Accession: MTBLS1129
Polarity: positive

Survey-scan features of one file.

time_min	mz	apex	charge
6.68	266.935	2.1e3	-
6.68	274.656	6.6e3	2
6.68	594.305	2.3e3	-
6.68	195.993	1.9e3	-
6.69	766.531	3.0e3	1
6.70	692.454	7.3e3	1
6.70	150.102	2.4e3	-
6.70	401.739	2.1e3	-
6.70	399.265	2.6e3	-
6.71	343.223	8.4e3	1
6.71	151.096	7.8e3	-
6.71	394.350	5.5e3	1
6.71	311.276	4.3e3	1
6.71	389.222	3.9e3	1
6.71	722.502	2.8e3	1
6.71	345.195	2.8e3	-
6.71	603.537	2.4e3	-
6.71	653.332	2.1e3	-
6.71	172.111	2.0e3	-
6.72	366.320	2.9e3	1
6.72	267.250	2.7e3	-
6.72	216.086	2.0e3	-
6.72	273.917	4.3e3	-
6.72	257.979	2.4e3	-
6.73	354.280	2.4e3	-
6.73	606.551	1.8e3	-
6.73	228.233	7.7e3	-
6.73	678.477	4.3e3	1
6.74	648.432	6.4e3	1
6.74	452.313	1.3e4	1
6.75	360.362	6.6e3	1
6.75	634.451	5.6e3	1
6.75	273.914	4.0e3	-
6.76	82.015	3.0e3	-
6.76	279.096	7.7e3	-
6.76	229.139	3.4e3	-
6.77	239.966	8.3e3	-
6.77	273.917	4.2e3	-
6.77	229.142	3.6e3	-
6.77	590.426	6.6e3	1
6.77	604.405	5.8e3	-
6.77	609.344	2.4e3	-
6.77	167.986	2.3e3	-
6.78	257.979	2.2e3	-
6.78	494.318	7.4e3	1
6.79	546.399	7.1e3	1
6.80	490.328	7.9e3	1
6.80	536.370	7.1e3	-
6.80	394.273	2.1e3	-
6.81	560.380	5.2e3	-
6.81	226.157	3.7e3	-
6.81	551.356	2.0e3	1
6.81	173.132	1.9e3	-
6.81	507.328	3.6e3	1
6.81	365.133	2.0e3	-
6.81	223.990	1.9e3	-
6.82	502.373	5.0e3	1
6.83	272.933	5.6e3	-
6.83	458.347	3.1e3	-
6.83	419.276	5.6e3	1
6.83	463.302	4.3e3	-
6.83	472.365	2.7e3	-
6.83	471.328	2.6e3	-
6.84	375.250	5.8e3	-
6.84	331.224	1.9e3	-
6.85	516.354	3.8e3	1
6.85	474.297	2.2e3	1
6.86	472.357	2.9e3	-
6.86	574.389	2.2e3	-
6.86	832.574	2.0e3	-
6.87	732.553	2.5e3	-
6.88	504.306	5.2e3	1
6.88	260.638	4.8e3	-
6.88	520.275	3.1e3	-
6.88	399.266	2.1e3	-
6.88	477.281	1.9e3	-
6.89	369.122	2.4e3	-
6.90	239.966	6.2e3	-
6.90	229.139	3.8e3	-
6.90	82.018	2.5e3	-
6.90	788.610	2.5e3	-
6.90	166.107	2.3e3	-
6.91	104.107	1.1e4	1
6.91	546.353	9.4e3	1
6.91	281.662	9.0e3	2
6.91	608.324	3.4e3	1
6.91	788.621	2.8e3	-
6.91	820.597	2.0e3	1
6.91	376.319	2.9e3	1
6.91	832.583	2.2e3	-
6.92	125.086	4.6e3	-
6.92	399.260	2.1e3	-
6.94	776.573	3.6e3	1
6.94	433.253	2.3e3	-
6.94	472.359	2.6e3	-
6.95	239.969	5.9e3	-
6.95	217.104	6.1e3	-
6.96	732.546	1.0e4	1
6.96	115.963	5.6e3	-
6.97	309.204	7.3e3	1
